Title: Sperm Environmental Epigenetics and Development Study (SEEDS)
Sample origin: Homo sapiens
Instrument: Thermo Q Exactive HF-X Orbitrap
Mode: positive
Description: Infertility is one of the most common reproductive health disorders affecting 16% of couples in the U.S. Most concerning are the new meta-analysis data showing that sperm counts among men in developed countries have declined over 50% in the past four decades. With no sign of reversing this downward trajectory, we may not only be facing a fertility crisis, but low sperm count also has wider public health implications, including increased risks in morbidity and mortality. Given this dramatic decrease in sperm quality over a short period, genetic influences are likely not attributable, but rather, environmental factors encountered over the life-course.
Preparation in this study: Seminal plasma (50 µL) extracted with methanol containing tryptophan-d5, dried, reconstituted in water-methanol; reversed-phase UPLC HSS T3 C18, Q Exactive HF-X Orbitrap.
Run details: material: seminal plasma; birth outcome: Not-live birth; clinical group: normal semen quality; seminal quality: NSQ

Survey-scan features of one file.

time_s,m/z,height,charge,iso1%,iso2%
60,118.943,4.5e6,-,-,-
60,116.986,4.4e6,-,-,-
60,318.156,4.3e6,-,-,-
60,159.013,3.4e6,-,-,-
60,134.997,3.2e6,-,-,-
60,173.029,2.5e6,-,-,-
60,225.060,2.3e6,-,-,-
60,181.987,2.0e6,-,-,-
60,167.972,1.8e6,-,-,-
60,118.050,1.7e6,-,-,-
60,144.998,1.7e6,-,-,-
60,191.972,1.7e6,-,-,-
60,227.066,1.4e6,-,-,-
60,177.956,1.4e6,-,-,-
60,178.964,1.1e6,-,-,-
60,123.945,7.9e5,-,-,-
62,400.846,1.3e7,-,-,-
62,280.139,1.2e7,-,-,-
62,166.086,8.4e6,-,-,-
62,147.029,5.1e6,-,-,-
62,115.050,3.0e6,-,-,-
62,221.114,2.3e6,-,-,-
62,244.118,1.9e6,-,-,-
62,169.011,1.6e6,-,-,-
62,219.050,1.5e6,-,-,-
62,259.042,1.5e6,-,-,-
62,122.974,1.3e6,-,-,-
62,119.126,7.9e5,-,-,-
63,134.118,1.2e7,-,-,-
63,228.087,1.2e7,-,-,-
63,395.167,1.0e7,-,-,-
63,113.035,7.4e6,-,-,-
63,173.042,6.0e6,-,-,-
63,126.055,4.1e6,-,-,-
63,102.115,3.7e6,-,-,-
63,96.044,3.5e6,-,-,-
63,104.963,3.1e6,-,-,-
63,400.132,2.9e6,-,-,-
63,311.145,1.3e6,-,-,-
63,108.081,1.2e6,-,-,-
63,423.205,9.9e5,-,-,-
64,98.984,2.5e7,-,-,-
64,373.172,2.0e7,-,-,-
64,174.991,1.9e7,-,-,-
64,368.167,1.2e7,-,-,-
64,112.051,1.2e7,-,-,-
64,124.076,7.0e6,-,-,-
64,390.137,3.7e6,-,-,-
64,90.948,3.0e6,-,-,-
64,205.987,2.1e6,-,-,-
64,154.061,1.9e6,-,-,-
64,176.055,1.9e6,-,-,-
64,133.050,1.5e6,-,-,-
64,176.984,1.2e6,-,-,-
64,108.958,1.1e6,-,-,-
64,125.961,1.1e6,-,-,-
64,83.022,1.0e6,-,-,-
64,237.079,9.9e5,-,-,-
64,216.087,8.8e5,-,-,-
64,139.977,8.7e5,-,-,-
64,118.979,8.1e5,-,-,-
65,113.021,2.0e7,-,-,-
65,234.990,1.2e7,-,-,-
65,91.039,9.3e6,-,-,-
65,596.619,8.3e6,3,87,-
65,142.086,7.9e6,-,-,-
65,217.082,7.6e6,-,-,-
65,203.223,7.0e6,1,9,-
65,289.127,5.5e6,2,24,-
65,265.023,5.5e6,-,-,-
65,145.134,4.9e6,-,-,-
65,119.018,3.4e6,-,-,-
65,351.158,3.3e6,-,-,-
65,185.067,3.1e6,-,-,-
65,144.958,2.2e6,-,-,-
65,132.026,2.1e6,-,-,-
65,280.995,2.1e6,-,-,-
65,167.056,1.6e6,-,-,-
65,167.030,1.2e6,-,-,-
65,150.054,1.1e6,-,-,-
65,244.129,1.0e6,-,-,-
65,146.996,1.0e6,-,-,-
65,126.026,9.4e5,-,-,-
65,146.165,8.5e5,-,-,-
65,270.606,8.3e5,-,-,-
66,151.062,2.1e7,-,-,-
66,152.054,1.7e7,-,-,-
66,104.053,1.7e7,-,-,-
66,110.071,3.3e6,-,-,-
66,151.058,3.0e6,-,-,-
66,220.118,1.6e6,-,-,-
67,247.140,2.1e7,-,-,-
67,300.886,1.2e7,2,20,-
67,319.805,7.1e6,3,41,-
67,131.034,6.9e6,-,-,-
67,373.183,6.6e6,-,-,-
67,406.145,5.5e6,-,-,-
67,301.137,5.5e6,-,-,-
67,161.010,5.2e6,-,-,-
67,231.097,2.7e6,-,-,-
67,215.139,1.6e6,-,-,-
67,184.097,1.2e6,-,-,-
67,97.040,9.2e5,-,-,-
67,102.128,8.4e5,-,-,-
68,437.973,2.6e7,-,-,-
68,171.029,2.4e7,1,8,-
68,148.032,1.9e7,-,-,-
68,143.034,1.7e7,1,6,-
68,280.139,1.4e7,1,11,-
68,199.083,1.1e7,1,11,-
68,215.021,9.6e6,-,-,-
68,189.039,7.8e6,-,-,-
68,112.011,7.7e6,-,-,-
68,125.023,7.7e6,-,-,-
68,129.016,7.1e6,-,-,-
68,131.023,6.6e6,-,-,-
68,291.011,6.1e6,-,-,-
68,253.066,5.8e6,-,-,-
68,105.018,4.5e6,-,-,-
68,119.034,4.0e6,-,-,-
68,207.050,3.8e6,-,-,-
68,215.024,3.6e6,-,-,-
68,115.003,3.5e6,-,-,-
68,161.044,3.2e6,-,-,-
68,147.032,2.6e6,-,-,-
68,310.113,2.6e6,-,-,-
68,250.038,2.0e6,-,-,-
68,215.007,1.9e6,-,-,-
68,75.044,1.9e6,-,-,-
68,111.005,1.8e6,-,-,-
68,153.018,1.6e6,-,-,-
68,111.010,1.4e6,-,-,-
68,215.074,1.3e6,-,-,-
68,296.125,1.2e6,-,-,-
68,129.045,1.2e6,-,-,-
68,306.082,1.1e6,-,-,-
68,129.006,1.1e6,-,-,-
68,175.019,9.8e5,-,-,-
68,391.987,8.8e5,-,-,-
69,247.129,1.5e7,1,10,-
69,250.128,1.3e7,1,13,-
69,215.010,9.0e6,-,-,-
69,181.072,8.9e6,-,-,-
69,360.663,7.5e6,-,-,-
69,232.118,6.4e6,-,-,-
69,106.050,6.2e6,-,-,-
69,101.023,4.9e6,-,-,-
69,149.033,3.9e6,-,-,-
69,147.025,2.1e6,-,-,-
69,129.022,2.1e6,-,-,-
69,293.098,1.9e6,-,-,-
69,304.114,1.7e6,-,-,-
69,177.028,1.7e6,-,-,-
69,129.014,1.4e6,-,-,-
69,214.957,1.3e6,-,-,-
69,124.039,1.3e6,-,-,-
69,129.009,1.1e6,-,-,-
69,128.991,9.2e5,-,-,-
71,185.031,9.9e6,-,-,-
71,423.008,6.6e6,1,13,-
71,377.057,4.7e6,-,-,-
71,392.035,3.1e6,-,-,-
71,615.035,3.1e6,1,27,-
71,138.999,2.4e6,-,-,-
71,140.071,1.6e6,-,-,-
72,315.466,2.2e7,3,38,-
72,112.039,1.9e6,-,-,-
72,352.063,1.9e6,-,-,-
72,188.104,1.6e6,-,-,-
72,282.082,8.1e5,-,-,-
72,631.008,8.0e5,-,-,-
73,230.990,1.2e7,1,7,-
73,393.983,1.1e7,1,13,-
73,409.019,5.5e6,-,-,-
73,241.082,5.2e6,-,-,-
73,212.509,5.1e6,-,-,-
73,141.007,3.1e6,-,-,-
73,369.187,3.0e6,-,-,-
73,139.006,2.9e6,-,-,-
73,431.881,2.4e6,-,-,-
73,189.005,2.0e6,-,-,-
73,392.678,2.0e6,-,-,-
73,392.929,1.8e6,-,-,-
73,435.977,1.7e6,-,-,-
73,199.043,1.6e6,-,-,-
73,268.066,1.5e6,-,-,-
73,180.000,1.2e6,-,-,-
73,442.976,1.1e6,-,-,-
73,299.079,9.3e5,-,-,-
73,152.071,8.5e5,-,-,-
73,138.993,8.2e5,-,-,-
73,70.065,8.1e5,-,-,-
73,266.087,8.0e5,-,-,-
73,77.004,7.8e5,-,-,-
74,286.155,2.1e7,-,-,-
74,282.119,2.1e7,-,-,-
74,368.659,2.1e7,2,27,-
74,200.103,1.0e7,-,-,-
74,183.076,9.6e6,-,-,-
74,391.182,9.0e6,-,-,-
